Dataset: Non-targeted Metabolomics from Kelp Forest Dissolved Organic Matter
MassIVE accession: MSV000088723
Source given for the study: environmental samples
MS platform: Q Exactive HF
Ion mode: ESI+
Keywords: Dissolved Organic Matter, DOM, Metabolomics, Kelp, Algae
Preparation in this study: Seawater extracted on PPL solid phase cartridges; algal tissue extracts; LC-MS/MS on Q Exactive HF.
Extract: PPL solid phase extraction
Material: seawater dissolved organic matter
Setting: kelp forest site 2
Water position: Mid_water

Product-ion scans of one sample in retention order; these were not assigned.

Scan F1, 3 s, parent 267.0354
61.0111: 2
73.0474: 100
75.0267: 3
91.0579: 84
114.0738: 4
210.9910: 3
211.0270: 6
225.0425: 7
227.0223: 12
229.0015: 37
240.9466: 4
247.0119: 5
248.9889: 5
250.9701: 4
251.0048: 9
252.9832: 27
265.0198: 21
267.0355: 21

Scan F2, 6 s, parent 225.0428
73.0475: 3
91.0579: 2
93.0550: 2
110.9639: 1
207.0317: 2
209.0101: 1
209.0299: 2
211.0093: 3
218.8005: 3
225.0426: 100

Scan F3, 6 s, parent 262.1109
59.0275: 4
73.0474: 49
75.9498: 4
91.0578: 52
99.0602: 4
116.0529: 4
221.0844: 12
239.0949: 100
239.1165: 2

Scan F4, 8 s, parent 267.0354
61.0109: 2
73.0474: 100
75.0267: 2
91.0578: 90
114.0732: 4
192.9827: 2
210.9910: 2
211.0267: 7
225.0422: 6
227.0223: 11
229.0014: 37
240.9464: 4
247.0118: 5
248.9877: 5
250.9666: 2
251.0045: 8
252.9832: 25
265.0195: 22
267.0351: 21

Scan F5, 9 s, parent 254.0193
73.0473: 100
91.0578: 100
98.0203: 20
143.0337: 20
221.0674: 43
226.0430: 24
229.0023: 49
230.0018: 60
232.0654: 23
252.0043: 47

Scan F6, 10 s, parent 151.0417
67.0549: 42
69.0578: 20
72.9221: 17
75.0442: 36
77.0240: 24
79.0547: 24
81.0704: 42
91.0579: 30
93.0368: 19
93.0548: 28
95.0496: 38
95.0858: 52
100.9357: 52
105.0704: 36
107.0855: 22
109.0655: 38
109.1014: 29
110.0794: 27
123.0441: 23
123.0810: 43
133.0658: 22
151.0410: 100

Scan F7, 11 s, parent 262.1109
54.0264: 3
73.0475: 40
91.0578: 42
218.7871: 11
221.0849: 9
239.0950: 100

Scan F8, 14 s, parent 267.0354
61.0112: 3
73.0474: 100
91.0579: 85
114.0740: 3
192.9832: 2
210.9911: 2
211.0274: 6
225.0432: 5
227.0218: 10
229.0016: 36
240.9466: 4
247.0130: 4
248.9891: 4
250.9691: 3
251.0045: 7
252.9834: 25
265.0197: 21
267.0349: 15

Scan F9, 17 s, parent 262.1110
50.0267: 3
56.9427: 3
73.0473: 41
91.0578: 55
219.7840: 9
221.0849: 10
239.0948: 100

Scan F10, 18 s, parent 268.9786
60.6687: 3
69.7098: 3
71.3580: 3
121.1014: 4
224.3363: 6
268.9783: 100

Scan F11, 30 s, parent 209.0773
140.0555: 7
158.0664: 53
162.9940: 7
168.0505: 8
176.0769: 32
186.0612: 100
204.0716: 23
209.0780: 6

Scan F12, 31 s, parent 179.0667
115.0243: 12
133.0347: 86
138.0405: 4
151.0452: 40
156.0506: 100
174.0250: 13
174.0612: 44
179.0654: 12

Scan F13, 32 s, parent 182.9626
68.9828: 2
86.9932: 3
98.9782: 9
105.0036: 3
116.9886: 21
126.9728: 5
134.9990: 57
144.9833: 14
153.0095: 33
154.9677: 2
160.0461: 2
160.0641: 3
160.0821: 3
162.9939: 100
172.9782: 10
178.0745: 2

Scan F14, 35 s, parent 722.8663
80.9484: 19
82.9453: 8
90.9771: 100
106.9512: 7
158.9640: 27
164.9214: 9
216.9208: 6
220.9351: 10
226.9531: 26
272.9450: 11
278.9000: 15
288.9218: 19
295.9451: 6
303.3219: 6
346.8843: 5
713.0314: 5

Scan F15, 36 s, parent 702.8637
80.9484: 100
82.9455: 30
138.9068: 3
140.9037: 4
196.8648: 7
198.8629: 8
200.8584: 3
232.8281: 2
234.8258: 5
236.8252: 3
252.8379: 2
254.8243: 4
256.8217: 9
258.8193: 3
290.7867: 5
292.7848: 23
294.7828: 18
296.7787: 2
350.7429: 9
352.7392: 10
408.7007: 3
410.6992: 6

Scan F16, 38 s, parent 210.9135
62.9635: 27
70.0658: 33
82.9454: 71
95.0862: 35
99.0443: 29
105.0703: 36
109.0657: 48
109.0756: 30
109.1016: 30
110.0598: 28
123.0804: 71
132.0724: 35
137.0600: 38
146.9385: 29
151.0387: 31
151.0753: 65
151.0872: 54
152.0709: 100
168.9895: 26
169.0981: 47
179.0823: 61
193.0996: 69

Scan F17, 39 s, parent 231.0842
58.0657: 4
70.0658: 2
71.0497: 1
72.0812: 3
83.0497: 2
84.0810: 1
86.0699: 1
96.9223: 1
97.0763: 1
111.0438: 1
112.0759: 1
130.0867: 2
142.9732: 1
146.0811: 1
171.1131: 1
186.1286: 2
199.0584: 2
213.1238: 1
214.1229: 3
221.7677: 2
231.0840: 100

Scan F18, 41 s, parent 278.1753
78.0638: 1
80.9486: 5
164.9205: 27
166.9588: 2
183.1741: 2
221.2298: 2
232.0972: 2
232.1330: 2
244.0592: 2
260.1299: 4
260.1657: 2
278.1755: 100

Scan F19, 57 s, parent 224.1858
74.0971: 100
80.0495: 22
117.9940: 21
127.0551: 18
155.9749: 30
164.0709: 25
178.0864: 67
179.9258: 22
190.9849: 35
192.9639: 45
196.0958: 31
206.0810: 89
206.1552: 38

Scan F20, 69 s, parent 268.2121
57.0706: 7
74.0970: 100
136.0618: 3
194.1179: 3
204.1022: 3
208.1326: 3
222.1121: 3
222.1509: 2
250.1084: 7
250.1473: 2

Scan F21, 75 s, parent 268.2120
57.0706: 6
74.0970: 100

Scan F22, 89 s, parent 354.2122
74.0970: 100
110.0595: 8
147.0793: 9
173.8943: 7
177.0332: 7
221.1358: 8
221.1556: 8
244.0980: 9
262.1068: 8
308.0758: 8
309.1513: 7
318.1028: 8
326.1924: 8
336.1100: 13

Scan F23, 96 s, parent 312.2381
57.0706: 5
74.0242: 3
74.0970: 100
95.0861: 3
98.0604: 2
105.0704: 2
152.0707: 3
192.1023: 2
194.1190: 2
203.1073: 3
206.0818: 3
219.1057: 3
219.1284: 7
220.0973: 3
238.1447: 4
248.0909: 3
248.1287: 3
252.1600: 2
276.0890: 2
294.0967: 7
294.1369: 5
294.1725: 4

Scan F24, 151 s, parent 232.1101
56.0501: 3
70.0657: 4
83.0611: 2
104.0498: 3
144.0805: 7
158.0731: 100
172.0865: 2
174.1277: 2
204.0639: 2
204.1029: 2
214.0497: 4
232.1091: 26

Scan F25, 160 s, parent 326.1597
74.0243: 44
74.0970: 44
80.0500: 21
88.0398: 42
95.0860: 38
119.0858: 25
133.1013: 23
140.0703: 20
147.0804: 23
175.1118: 67
179.1066: 27
202.1222: 30
203.1068: 77
208.1191: 100
220.1334: 20
230.1172: 17
248.1281: 32
250.1298: 62
266.1388: 22
280.1556: 94
308.1134: 16
308.1489: 28

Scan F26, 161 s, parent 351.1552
74.0971: 17
143.0860: 13
147.0806: 13
173.0961: 17
187.1120: 15
189.0918: 14
201.0917: 17
213.0915: 20
215.1075: 16
217.0851: 20
231.1035: 13
245.0818: 14
259.1006: 17
273.1199: 13
287.0952: 17
287.1300: 13
305.1085: 15
319.1284: 30
333.0970: 20
333.1423: 29
333.1862: 14
351.1537: 100

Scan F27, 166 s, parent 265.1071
105.0701: 62
119.0861: 62
131.0855: 72
133.0647: 46
133.1013: 42
135.0803: 47
145.0644: 48
145.1006: 70
147.0803: 47
147.1167: 49
159.0799: 100
161.0961: 43
163.0754: 60
173.0596: 46
173.0963: 96
175.1118: 43
177.0901: 79
191.1066: 67
201.0915: 66
205.0864: 67
219.1026: 87
247.1041: 77

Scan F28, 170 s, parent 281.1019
105.0702: 39
119.0860: 65
124.0756: 47
131.0855: 44
135.0808: 48
145.1012: 50
147.0802: 71
148.0756: 57
161.0598: 40
161.0961: 73
175.0752: 72
175.1112: 38
189.0907: 100
191.1062: 41
193.0853: 46
207.1010: 44
217.0842: 69
221.0816: 45
235.0930: 59
263.0893: 51
263.1369: 55
264.1211: 49

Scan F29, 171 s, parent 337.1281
74.0971: 43
159.0808: 41
175.0761: 39
185.0950: 44
187.1119: 40
189.0907: 44
199.0756: 35
201.0893: 45
203.0704: 39
213.0925: 40
217.0842: 52
227.1070: 38
231.1029: 44
245.0792: 49
245.1198: 38
273.1164: 50
277.1141: 38
287.1395: 85
291.1307: 56
301.1128: 36
305.1507: 68
319.1267: 100

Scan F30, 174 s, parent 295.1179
105.0701: 39
109.0651: 52
119.0855: 60
120.0449: 69
124.0758: 39
131.0851: 52
133.1008: 45
145.1007: 46
147.0803: 57
161.0958: 100
163.0755: 47
175.0754: 74
175.1112: 49
176.0569: 85
189.0544: 39
189.0908: 86
203.1065: 67
207.0988: 47
217.0855: 51
231.1024: 55
249.1161: 49
277.1143: 77
